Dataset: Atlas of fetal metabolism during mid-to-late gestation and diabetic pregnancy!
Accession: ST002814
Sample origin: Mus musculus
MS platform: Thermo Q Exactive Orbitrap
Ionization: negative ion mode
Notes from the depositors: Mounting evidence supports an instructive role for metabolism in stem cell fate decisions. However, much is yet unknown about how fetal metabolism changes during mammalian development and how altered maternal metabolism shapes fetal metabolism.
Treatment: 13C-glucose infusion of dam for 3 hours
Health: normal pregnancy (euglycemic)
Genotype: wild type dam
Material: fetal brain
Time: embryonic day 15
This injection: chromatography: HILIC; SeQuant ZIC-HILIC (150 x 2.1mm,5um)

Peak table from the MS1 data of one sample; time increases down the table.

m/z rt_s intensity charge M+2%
196.9221 626 5.6e5 - -
216.9084 626 4.5e5 - -
98.9544 626 4.1e5 - -
252.9140 626 3.4e5 - -
118.9406 626 3.0e5 - -
442.0158 636 1.0e6 1 5
504.9280 636 5.3e5 1 16
482.9599 640 2.3e6 1 6
173.0079 640 1.2e6 - -
174.0113 640 4.5e5 - -
251.9610 640 4.0e5 2 -
191.0186 643 2.1e7 - -
193.0252 643 8.4e6 - -
192.0219 643 8.0e6 - -
194.0286 643 3.0e6 - -
195.0321 643 1.1e6 1 2
111.0073 643 5.8e5 - -
175.0147 643 4.5e5 - -
129.0179 643 4.0e5 - -
294.9926 643 3.4e5 - -
128.9955 649 3.9e5 - -
338.9877 656 3.5e5 1 17
481.9758 660 3.4e5 1 4
304.0779 663 6.1e5 1 -
304.0603 666 2.7e5 1 -
462.0657 670 2.9e5 1 -
129.0179 694 4.4e5 1 -
579.0255 694 3.0e5 1 16
521.9818 701 2.8e5 1 6
94.9792 705 1.8e6 - -
272.8827 715 4.6e5 - -
194.9047 719 3.2e6 - -
116.9272 719 2.9e6 - -
195.9047 719 5.0e5 1 3
128.9955 719 3.7e5 - -
117.9273 719 3.1e5 1 -
172.9567 729 1.1e6 - -
166.0531 729 1.0e6 - -
319.0626 736 2.9e5 - -
145.0969 739 2.3e6 1 -
128.9955 742 3.9e5 1 -
191.0186 746 1.6e6 - -
193.0253 746 5.8e5 - -
192.0219 746 5.6e5 - -
320.1228 746 3.7e5 - -
111.0072 746 2.7e5 1 -
320.0614 749 6.3e7 1 3
182.9629 749 1.8e7 - -
302.0510 749 1.2e7 1 3
159.5262 749 4.9e6 2 -
641.1302 749 2.1e6 1 9
240.0506 749 1.2e6 1 -
663.1130 749 1.0e6 1 9
216.0502 749 8.1e5 1 -
419.9866 749 6.7e5 1 6
128.5259 749 4.1e5 - -
146.0444 749 3.2e5 1 -
110.0231 749 2.9e5 1 -
342.0432 752 1.3e6 1 3
320.2115 752 3.5e5 1 -
424.0350 752 2.8e5 1 -
418.0385 752 2.8e5 1 -
364.0252 762 2.8e5 1 -
194.9047 769 1.7e6 - -
116.9272 769 1.3e6 - -
173.1032 782 4.5e6 1 -
195.0852 782 6.0e5 1 -
131.0812 782 2.9e5 1 -
94.9792 785 2.0e6 - -
172.9568 785 1.7e6 - -
128.9955 805 3.6e5 - -
187.1189 815 5.4e5 1 -
238.8910 832 7.6e5 - -
94.9916 832 2.9e5 - -
318.8572 853 5.4e5 - -
182.9629 860 1.5e7 - -
94.9792 867 1.8e6 - -
166.0531 895 1.0e6 - -
94.9917 913 4.4e5 - -
94.9792 920 1.7e6 - -
94.9792 948 1.7e6 - -
94.9916 955 5.3e5 - -
94.9792 965 1.7e6 - -
328.9242 965 2.6e5 - -
250.9470 983 2.8e5 - -
100.9842 1038 6.5e5 - -
94.9916 1055 6.6e5 - -
100.9842 1073 2.7e6 - -
100.9842 1083 8.8e6 - -
347.8848 1089 8.8e5 1 -
612.7947 1089 6.0e5 1 -
440.8591 1089 5.0e5 1 9
506.8305 1089 4.3e5 1 -
559.8126 1089 2.7e5 1 -
75.0073 1089 2.7e5 - -
100.9841 1093 1.5e7 1 1
400.8668 1093 2.1e6 1 2
367.8810 1093 8.6e5 1 -
824.7234 1093 5.1e5 1 4
718.7591 1093 3.3e5 1 -
665.7768 1093 2.9e5 - -
930.6875 1093 2.6e5 1 -
294.9028 1096 1.8e6 1 2
334.8953 1096 1.4e6 1 2
312.9135 1096 5.9e5 1 -
171.9591 1096 5.2e5 - -
122.9661 1100 1.1e7 1 1
188.9381 1100 7.0e6 1 1
166.9561 1100 4.3e6 1 1
228.9310 1100 4.1e6 1 1
184.9665 1100 3.8e6 1 1
140.9767 1100 3.3e6 1 1
144.9741 1100 2.7e6 1 1
206.9488 1100 2.2e6 1 1
162.9588 1100 2.1e6 - -
272.9211 1100 4.6e5 - -
80.0103 1100 3.8e5 - -
145.9821 1100 2.8e5 - -
116.9581 1103 8.7e5 - -
100.9841 1107 1.5e7 - -
416.8408 1107 4.9e5 - -
350.8691 1107 3.4e5 - -
244.9050 1110 1.0e6 - -
310.8768 1110 6.0e5 - -
432.8144 1110 3.2e5 - -
204.9122 1114 2.9e6 1 6
72.9683 1114 1.9e6 - -
326.8505 1114 4.6e5 - -
366.8429 1114 2.6e5 - -
260.8791 1117 8.5e5 1 14
304.8688 1117 2.6e5 - -
138.9401 1120 5.2e6 - -
139.9741 1120 2.0e6 - -
94.9792 1120 1.8e6 - -
200.9407 1120 1.2e6 - -
156.9507 1120 7.5e5 - -
342.8244 1120 4.3e5 - -
182.9629 1124 1.7e7 - -
154.9141 1124 4.8e6 1 1
182.9302 1124 3.2e6 1 7
140.9382 1124 3.6e5 - -
116.9581 1127 3.0e7 1 8
72.9683 1127 7.7e6 - -
220.8862 1127 5.2e6 1 14
282.8869 1127 4.0e5 - -
276.8529 1130 1.3e6 1 24
320.8425 1130 9.8e5 1 23
358.7984 1130 6.8e5 - -
74.9664 1130 6.2e5 - -
172.9247 1130 5.7e5 - -
420.7987 1130 4.4e5 1 26
398.8166 1130 4.4e5 1 27
116.9441 1130 3.7e5 - -
160.9480 1134 1.2e7 1 7
198.9041 1134 1.1e7 1 14
236.8603 1134 9.6e6 1 21
154.9141 1134 7.1e6 1 13
139.9741 1134 2.5e6 - -
95.9842 1134 2.2e6 - -
336.8165 1134 2.1e6 1 27
216.9148 1134 1.9e6 1 15
298.8607 1134 1.6e6 1 21
260.9050 1134 1.3e6 1 17
292.8270 1134 1.1e6 1 27
254.8710 1134 7.3e5 - -
436.7724 1134 7.3e5 1 37
374.7722 1134 4.8e5 - -
116.9717 1134 3.8e5 - -
128.9955 1137 3.6e5 - -
116.9242 1141 2.8e5 - -
94.9792 1155 1.7e6 - -
94.9792 1161 1.7e6 - -
204.9122 1203 2.9e5 - -
94.9792 1249 1.5e6 - -
182.9629 1263 1.4e7 - -
94.9916 1263 7.6e5 - -
94.9916 1288 7.4e5 - -
172.9691 1315 2.9e5 - -
250.9470 1339 2.7e5 - -
94.9792 1359 2.3e6 - -
283.2636 1369 7.4e5 1 1
194.9047 1369 3.2e5 - -
116.9271 1369 2.9e5 - -
172.9567 1373 1.4e6 - -
311.1679 1373 2.9e5 1 4
94.9792 1376 2.6e6 - -
170.9956 1376 2.7e5 1 5
137.9391 1414 3.1e5 1 15
135.9437 1425 8.8e5 1 38
94.9792 1443 2.5e6 - -
94.9792 1483 2.0e6 - -
135.9437 1511 4.5e5 - -
94.9792 1565 1.4e6 - -
